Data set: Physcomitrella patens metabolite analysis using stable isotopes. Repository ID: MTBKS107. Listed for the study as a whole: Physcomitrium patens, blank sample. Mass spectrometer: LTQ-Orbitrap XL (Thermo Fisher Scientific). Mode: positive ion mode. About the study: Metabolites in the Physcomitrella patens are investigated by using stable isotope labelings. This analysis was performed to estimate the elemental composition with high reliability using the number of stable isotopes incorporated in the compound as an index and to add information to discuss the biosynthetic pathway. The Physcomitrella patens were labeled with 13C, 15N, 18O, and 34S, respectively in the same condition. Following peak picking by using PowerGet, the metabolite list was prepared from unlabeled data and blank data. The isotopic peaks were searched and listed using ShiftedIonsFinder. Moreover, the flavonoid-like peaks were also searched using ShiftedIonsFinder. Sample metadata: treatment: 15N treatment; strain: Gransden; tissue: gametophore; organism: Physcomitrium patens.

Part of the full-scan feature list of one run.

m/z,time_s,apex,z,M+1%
512.989,375,6.6e4,-,-
181.037,375,6.1e4,-,-
193.084,375,5.9e4,-,-
280.975,375,5.7e4,-,-
181.062,375,5.1e4,-,-
181.061,375,4.7e4,-,-
180.056,375,4.7e4,-,-
251.014,375,4.2e4,-,-
232.006,375,3.7e4,-,-
203.032,375,3.5e4,-,-
181.036,375,3.3e4,-,-
181.065,375,3.3e4,-,-
181.039,375,3.3e4,-,-
138.003,375,3.1e4,-,-
511.981,375,3.0e4,-,-
323.957,375,2.6e4,-,-
177.066,375,2.5e4,-,-
138.502,377,1.3e5,-,-
246.087,377,4.7e4,-,-
125.060,377,4.1e4,-,-
511.992,377,3.3e4,-,-
431.084,379,2.1e5,1,12
192.100,379,1.3e5,-,-
216.045,379,1.1e5,-,-
131.060,379,8.4e4,-,-
221.061,379,6.7e4,-,-
332.946,379,5.3e4,-,-
158.003,379,5.3e4,-,-
430.087,379,4.8e4,-,-
276.970,379,3.9e4,-,-
206.079,379,3.7e4,-,-
865.262,379,2.8e4,-,-
232.980,381,1.8e5,-,-
684.222,381,1.6e5,-,-
681.231,381,9.0e4,1,23
174.076,381,7.1e4,-,-
369.999,381,4.0e4,-,-
211.133,383,1.6e5,-,-
1026.373,383,1.6e5,-,-
543.133,383,1.5e5,-,-
280.051,383,1.4e5,-,-
228.108,383,1.2e5,-,-
423.090,383,1.0e5,-,-
558.088,383,9.9e4,-,-
550.234,383,6.7e4,-,-
165.089,383,6.2e4,-,-
175.073,383,5.1e4,-,-
193.071,383,3.3e4,-,-
865.283,385,1.9e5,-,-
522.170,385,1.6e5,-,-
945.270,385,1.2e5,-,-
396.035,385,1.2e5,-,-
261.037,385,9.6e4,-,-
207.138,385,8.8e4,-,-
443.049,385,8.7e4,-,-
519.178,385,8.7e4,-,-
160.097,385,7.8e4,-,-
491.174,385,6.9e4,-,-
383.114,385,5.3e4,-,-
607.211,385,4.0e4,-,-
639.247,385,3.2e4,-,-
723.196,387,1.6e5,1,27
1125.334,387,1.3e5,-,-
277.116,387,1.1e5,-,-
962.346,387,1.1e5,-,-
964.274,387,1.1e5,-,-
451.099,387,1.0e5,-,-
1305.461,387,9.8e4,-,-
116.071,387,7.0e4,-,-
1125.399,387,5.4e4,2,201
618.235,387,5.4e4,-,-
707.222,387,4.6e4,-,-
419.153,387,4.1e4,-,-
371.086,387,3.0e4,-,-
576.099,387,2.7e4,-,-
847.273,389,2.1e5,1,30
276.119,389,2.0e5,1,14
342.106,389,1.7e5,-,-
159.051,389,1.7e5,-,-
459.184,389,1.5e5,-,-
883.760,389,1.5e5,2,59
1188.392,389,1.0e5,-,-
339.115,389,1.0e5,-,-
793.216,389,9.8e4,-,-
1116.388,389,8.9e4,-,-
281.082,389,8.4e4,-,-
1296.961,389,6.4e4,1,48
1185.401,389,6.1e4,-,-
196.091,389,5.9e4,-,-
964.775,389,5.8e4,-,-
163.086,389,5.4e4,-,-
324.095,389,5.2e4,-,-
504.159,389,4.8e4,-,-
1065.313,389,4.8e4,1,45
505.202,389,4.7e4,-,-
124.039,389,4.6e4,-,-
1114.893,389,4.5e4,2,87
846.276,389,4.4e4,-,-
161.045,389,4.0e4,-,-
118.040,389,3.5e4,-,-
